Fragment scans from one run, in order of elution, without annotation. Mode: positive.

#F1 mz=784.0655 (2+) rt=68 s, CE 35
133.0858 30
154.1298 25
169.9640 26
173.4553 87
173.4647 100
189.5544 26
241.6821 26
265.7060 27
308.9771 31
339.7172 26
419.4984 27
430.7017 31
456.7637 26
530.4888 28
715.5024 28
718.1306 28
907.1423 34
1522.0582 61

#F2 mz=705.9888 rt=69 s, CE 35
89.0603 100
112.0328 45
121.8495 40
133.0868 44
388.0143 42
528.4084 46
598.0228 45
610.7424 44

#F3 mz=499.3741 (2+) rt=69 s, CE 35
101.3747 10
101.3783 8
104.4179 7
109.6039 8
113.5451 9
119.8952 9
126.5486 9
131.5586 12
173.4625 100
182.6814 12
215.7714 13
219.2661 14
226.9525 17
229.7872 13
356.9804 13
362.8672 36
540.7618 13
829.4330 15

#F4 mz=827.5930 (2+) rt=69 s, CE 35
140.2472 18
145.1752 19
147.3346 25
147.3428 21
147.3539 58
147.3633 53
147.3723 21
147.3825 19
160.5088 20
173.4545 59
173.4641 100
237.7705 21
257.2324 24
281.6737 25
435.7005 23
827.5809 32
1300.6862 25
1611.0461 28

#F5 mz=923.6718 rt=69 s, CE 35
97.1058 37
106.9850 38
124.1071 44
133.0862 100
175.2057 64
177.1131 91
187.9031 59
206.2390 59
224.0823 66
421.0529 70
444.0034 79
505.1313 70
664.2104 72
923.6757 88

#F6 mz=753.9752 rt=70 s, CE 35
89.0598 100
133.0864 81
140.0874 41
210.9676 52
293.1491 58
301.2800 57
597.1078 69
639.6254 55

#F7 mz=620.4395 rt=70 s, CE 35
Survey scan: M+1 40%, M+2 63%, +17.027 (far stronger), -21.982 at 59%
89.0599 29
121.0650 12
129.9930 11
133.0862 31
142.1486 12
161.1322 11
177.1128 15
193.9578 13
233.1907 18
277.2175 18
321.2436 18
339.4042 11
364.7854 11
455.7824 13
491.2852 15
493.5473 11
603.4127 42
620.4425 100

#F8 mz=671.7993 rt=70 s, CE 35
85.8827 43
89.0599 100
103.0826 38
117.0914 36
150.0286 42
363.8029 45
604.4625 41
614.0691 41

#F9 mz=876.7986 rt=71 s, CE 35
91.0005 27
107.0221 28
114.0384 27
133.0861 82
133.8697 32
139.0599 33
173.9636 37
177.1124 55
184.1313 40
202.0698 42
224.9169 46
532.2034 42
577.5211 100
627.8971 47
859.6390 46

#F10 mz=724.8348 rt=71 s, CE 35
82.0751 25
87.8668 24
88.0118 23
89.0604 100
129.1114 25
133.0872 93
134.9701 26
162.9100 28
189.0028 26
388.1382 29
485.4171 32
542.7249 28
565.9880 40
672.4426 36

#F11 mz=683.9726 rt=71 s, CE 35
89.0599 100
148.9336 51
171.0417 64
212.7925 78
261.2684 55
473.9013 53

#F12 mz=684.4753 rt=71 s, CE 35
82.0922 25
89.0167 33
89.0598 100
98.9536 27
116.0806 28
133.0859 53
157.1382 31
164.8015 28
306.7075 41
359.0302 37
643.1288 31
667.5345 37

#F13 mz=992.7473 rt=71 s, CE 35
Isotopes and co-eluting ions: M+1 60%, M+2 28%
106.0000 56
107.8764 50
115.8791 51
126.9664 49
208.8585 78
220.8678 75
257.7368 72
306.3019 68
402.3932 71
441.0450 86
504.1118 87
504.7642 100
733.4331 86

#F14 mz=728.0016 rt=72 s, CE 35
89.0604 100
99.1109 34
133.0869 56
174.9168 36
242.2166 38
298.8137 37
392.3205 36
457.4451 37
544.1528 37
649.9769 65
664.5292 41
719.9791 69

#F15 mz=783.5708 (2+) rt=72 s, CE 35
133.0860 10
154.5710 8
165.5842 7
173.4572 100
173.4662 19
207.4789 7
209.5828 8
210.5312 9
240.5220 7
259.6981 9
337.7841 10
361.7893 7
391.4623 10
406.6126 11
421.5991 10
522.0809 9
620.9725 9
652.6496 10

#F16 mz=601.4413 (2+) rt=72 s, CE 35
133.0861 21
164.9204 6
168.9559 6
173.4580 100
177.1127 10
188.0235 6
208.3362 6
211.3816 6
233.0724 5
261.6201 6
302.8845 7
311.3323 7
321.0757 6
406.5369 6
642.6033 7
664.4950 7
856.8367 8
988.6905 8

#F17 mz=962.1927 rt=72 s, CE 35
125.8929 80
160.0047 74
224.2287 89
287.3394 97
330.2518 95
338.2084 90
491.7639 100

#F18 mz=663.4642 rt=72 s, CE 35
95.9385 6
136.0992 6
308.0563 7
314.6833 6
327.0786 15
383.1437 13
406.8222 7
439.1763 7
439.2056 26
495.2669 30
551.3301 18
607.3932 29
663.4654 100

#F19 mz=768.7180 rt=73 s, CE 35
87.0441 51
89.0598 100
133.0861 92
136.9874 57
153.1195 64
289.1045 72
382.3057 78
390.9066 83
410.2371 72
433.4349 93
485.8181 75
705.7838 80

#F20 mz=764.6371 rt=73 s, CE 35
97.0542 43
97.9948 45
116.9786 55
147.8949 69
186.9527 73
303.3027 89
334.2572 85
413.4622 91
457.6776 92
630.7415 100

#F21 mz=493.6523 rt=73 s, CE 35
73.0285 48
77.0004 44
79.1024 49
89.0598 100
90.0174 44
133.0864 47
183.8031 52
216.1117 50
306.2885 48
309.1060 49
400.8625 49
444.8821 53

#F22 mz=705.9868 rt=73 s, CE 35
89.0604 100
96.9702 29
100.9623 33
109.0357 31
131.1599 33
133.0868 39

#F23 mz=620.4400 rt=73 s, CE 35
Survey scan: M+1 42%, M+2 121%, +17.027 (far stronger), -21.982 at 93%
89.0598 51
97.1114 13
113.8412 13
133.0862 25
351.4002 15
465.4480 13
603.4149 27
620.4423 100

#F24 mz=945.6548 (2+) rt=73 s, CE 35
150.8360 8
173.4531 17
173.4627 100
236.2898 8
513.6810 9
790.6031 9

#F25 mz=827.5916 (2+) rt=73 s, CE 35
138.5639 11
147.3410 11
147.3515 28
147.3615 42
147.3718 17
147.3797 13
173.4584 100
175.9990 14
195.3622 13
246.5607 13
365.1444 14
634.7560 14
667.7438 16
669.6672 17
1468.3011 16
1609.0994 18

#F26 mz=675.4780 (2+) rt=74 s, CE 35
133.0855 19
142.7507 13
163.6071 15
173.4553 100
173.4649 97
260.6239 19
339.3047 19
359.6084 16
501.3680 20
609.5515 18
622.5953 18

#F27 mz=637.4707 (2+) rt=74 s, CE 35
133.0861 20
141.0566 10
162.0317 12
173.4566 100
173.4659 40
177.1126 19
204.4008 14
290.1263 13
682.2490 15
808.3993 16

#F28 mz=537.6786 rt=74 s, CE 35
79.0455 31
89.0599 100
90.9350 27
98.0593 31
131.9128 33
133.0862 45
153.8699 30
313.7217 33
378.8175 31

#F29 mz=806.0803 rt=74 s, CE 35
89.0598 100
125.9905 37
133.0861 71
152.9069 46
253.0287 53
281.6941 66
285.7351 59
792.6157 67

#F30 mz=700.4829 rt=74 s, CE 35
89.0605 100
126.1636 22
133.0819 24
133.0871 82
158.1036 21
272.0951 21
443.0701 23
527.8324 27

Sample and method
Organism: Homo sapiens
Mass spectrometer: Obitrap ID-X Tribrid
Method: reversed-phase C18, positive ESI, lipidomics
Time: 2-10 days (fresh, pre-placement)
Decomposition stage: Fresh
Material: tibial bone
Clinical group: deceased body donor
Title: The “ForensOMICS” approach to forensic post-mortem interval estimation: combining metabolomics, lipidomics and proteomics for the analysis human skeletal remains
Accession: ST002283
